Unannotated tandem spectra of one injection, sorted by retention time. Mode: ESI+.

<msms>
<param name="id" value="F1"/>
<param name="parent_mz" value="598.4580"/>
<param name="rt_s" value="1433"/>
<mz>91.0504 115.0762 117.0933 259.1300 265.1633 273.1400 291.2279 304.2196 311.2903 312.3179 331.2412 343.1961 344.1532 345.2077 355.2600 361.1962 383.3281 390.2961 402.2558 407.3027 511.3714 525.2923 571.4471 572.4758 581.4194 582.4230 583.4205 596.3267</mz>
<abundance>11 18 13 7 7 10 9 8 51 8 18 50 8 10 8 22 8 7 7 9 10 8 39 8 100 51 8 23</abundance>
</msms>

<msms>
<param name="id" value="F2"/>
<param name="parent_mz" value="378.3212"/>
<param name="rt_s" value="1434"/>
<mz>103.0569 105.0701 110.0887 130.0449 137.1229 145.1226 146.0505 146.1330 225.2682 283.0389 284.1332 301.1334 306.0310 316.1120 317.2354 320.1645 327.2327 329.2292 331.2751 334.3293 339.1158 345.1365 345.2433 347.1476 351.2944 360.1561 361.3015 376.2575</mz>
<abundance>18 23 22 16 16 100 20 19 16 16 22 18 21 15 15 19 15 17 16 26 17 22 18 17 18 17 28 18</abundance>
</msms>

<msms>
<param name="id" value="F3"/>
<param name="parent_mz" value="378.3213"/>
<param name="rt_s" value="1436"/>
<mz>93.0444 102.0628 105.0365 107.1161 109.0962 128.0679 137.0892 145.0166 145.1287 150.0782 250.1688 271.2069 285.0858 290.2043 305.2184 321.1967 327.1656 342.2299 343.3375 345.2550 347.1829 352.1970 359.1434 361.2935 362.3100 368.3599 376.1559 376.3302</mz>
<abundance>15 22 16 24 17 18 20 14 100 23 15 17 16 17 21 16 15 19 15 19 16 13 16 16 24 20 23 59</abundance>
</msms>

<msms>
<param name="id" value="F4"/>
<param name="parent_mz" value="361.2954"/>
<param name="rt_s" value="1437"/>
<mz>91.0523 94.0679 95.0235 104.9608 105.0308 106.0583 107.0920 124.0710 131.0794 147.1176 163.0741 257.1194 260.1127 271.2046 273.2542 279.2406 298.1544 306.2192 314.2980 318.2951 321.1641 326.3055 340.1822 342.1213 343.1030 344.1700 345.1674 359.1771</mz>
<abundance>6 5 7 4 100 13 5 4 8 9 9 4 5 10 4 5 4 5 5 4 4 5 5 12 7 5 12 7</abundance>
</msms>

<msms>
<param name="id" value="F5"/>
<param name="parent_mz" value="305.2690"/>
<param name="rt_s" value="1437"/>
<mz>92.0521 96.0380 105.0615 107.0629 109.1055 113.0620 115.0478 117.0973 137.0941 141.9867 149.0222 265.2387 268.1369 271.2498 285.2820 287.1688 288.2080 289.2141 290.1300 290.8903 291.1483 302.9231 303.1106 303.2271</mz>
<abundance>40 38 55 32 38 51 41 7 48 49 48 32 39 10 18 20 39 100 15 16 16 9 25 12</abundance>
</msms>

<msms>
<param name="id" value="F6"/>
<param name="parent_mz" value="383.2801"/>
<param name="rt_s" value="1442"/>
<mz>89.0497 94.0674 103.0488 107.0892 121.0594 128.0524 129.0656 249.1012 258.1154 271.1445 272.1488 277.2567 284.2274 287.0841 295.2595 311.2656 329.1460 331.2694 332.0520 333.1974 338.3631 343.1321 344.1285 345.2432 349.2577 366.2549 380.4247 381.2944</mz>
<abundance>10 9 9 8 12 9 9 10 15 33 9 10 9 9 10 9 11 20 9 10 10 100 17 10 14 9 9 12</abundance>
</msms>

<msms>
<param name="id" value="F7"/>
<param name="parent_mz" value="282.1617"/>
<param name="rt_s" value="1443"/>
<mz>90.0671 95.0821 105.0676 113.0415 114.0369 115.0633 137.1695 140.0468 141.0683 142.1891 167.0596 168.0639 189.1284 193.8968 195.0728 214.1062 249.2796 264.1423 265.1593 265.7652 267.2192 267.7492 282.1594</mz>
<abundance>1 1 2 1 2 5 2 14 3 1 4 1 1 1 1 2 2 3 2 1 4 1 100</abundance>
</msms>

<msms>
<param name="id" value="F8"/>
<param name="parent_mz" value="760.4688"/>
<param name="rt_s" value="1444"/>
<mz>105.0690 106.0702 110.0963 117.0674 133.0885 269.1598 291.1485 295.6893 303.1065 307.2568 319.2671 329.1959 343.1179 373.2316 374.2144 397.2349 405.1907 417.2454 440.2666 445.1347 611.3619 639.3792 640.3837 655.3986 715.3447 743.4295 744.4366 758.4735</mz>
<abundance>76 20 7 6 7 10 7 6 7 8 7 8 10 7 10 7 7 9 6 7 6 33 17 7 6 100 32 7</abundance>
</msms>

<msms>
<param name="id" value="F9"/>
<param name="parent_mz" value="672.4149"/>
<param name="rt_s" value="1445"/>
<mz>105.0679 274.1898 282.1614 302.6916 308.2669 343.1284 344.1301 355.1910 359.0994 362.1642 373.2161 415.3283 417.2315 419.7817 447.2611 541.2974 546.4077 549.3322 551.3208 552.3049 612.3375 654.4436 655.3829 656.3888 657.3790 658.3517 669.4083 670.4559</mz>
<abundance>95 10 27 11 14 36 17 12 40 10 51 12 14 14 17 11 14 14 53 12 15 11 66 100 18 12 17 19</abundance>
</msms>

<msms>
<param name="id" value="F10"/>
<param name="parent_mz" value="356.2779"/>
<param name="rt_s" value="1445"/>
<mz>91.0496 103.0589 107.0624 115.0533 121.0634 129.0642 133.0854 135.0481 145.0618 165.0947 172.9809 256.2310 268.2611 269.2146 278.2007 281.2344 298.1581 304.2491 307.1398 308.2857 312.2239 319.2792 321.2416 338.0832 339.2679 341.2393 354.3255 354.4173</mz>
<abundance>87 67 21 32 100 29 23 27 27 28 25 28 30 24 24 34 24 25 27 21 21 42 73 27 49 26 50 66</abundance>
</msms>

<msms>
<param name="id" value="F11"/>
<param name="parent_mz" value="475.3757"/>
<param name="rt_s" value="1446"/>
<mz>93.0663 100.0675 105.0694 107.0939 193.0708 256.2852 284.0903 322.1513 326.2637 329.1742 341.1752 342.2550 343.1350 351.2130 378.2667 388.1300 391.1444 393.3090 400.3685 432.1389 434.1238 437.1494 438.2948 456.3673 457.3185 459.3220 473.3566 475.3769</mz>
<abundance>23 29 41 28 24 24 23 23 24 26 24 26 25 27 24 35 27 29 24 36 23 62 24 37 33 38 65 100</abundance>
</msms>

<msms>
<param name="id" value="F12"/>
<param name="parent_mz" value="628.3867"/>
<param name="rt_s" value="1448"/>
<mz>97.0578 101.0564 105.0663 106.0729 133.0876 284.1205 291.0913 309.1784 313.1777 316.1868 333.1515 341.2231 342.2708 358.1381 359.1961 373.2126 384.0719 403.2310 404.2342 507.2928 508.2902 566.4242 611.3732 612.3459 613.4088 625.4273 626.3967 628.3911</mz>
<abundance>7 6 100 11 10 6 6 8 9 54 7 8 6 6 7 15 8 27 7 53 17 8 49 26 10 10 19 33</abundance>
</msms>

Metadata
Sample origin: Bacteria (unidentified marine isolate)
Instrument: micrOTOF-Q II
Insecticidal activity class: C
Material: bacterial culture extract
Extract: ethyl acetate
Method: C18 reverse phase, ESI positive, micrOTOF-Q II
Medium: A1 liquid medium
Title: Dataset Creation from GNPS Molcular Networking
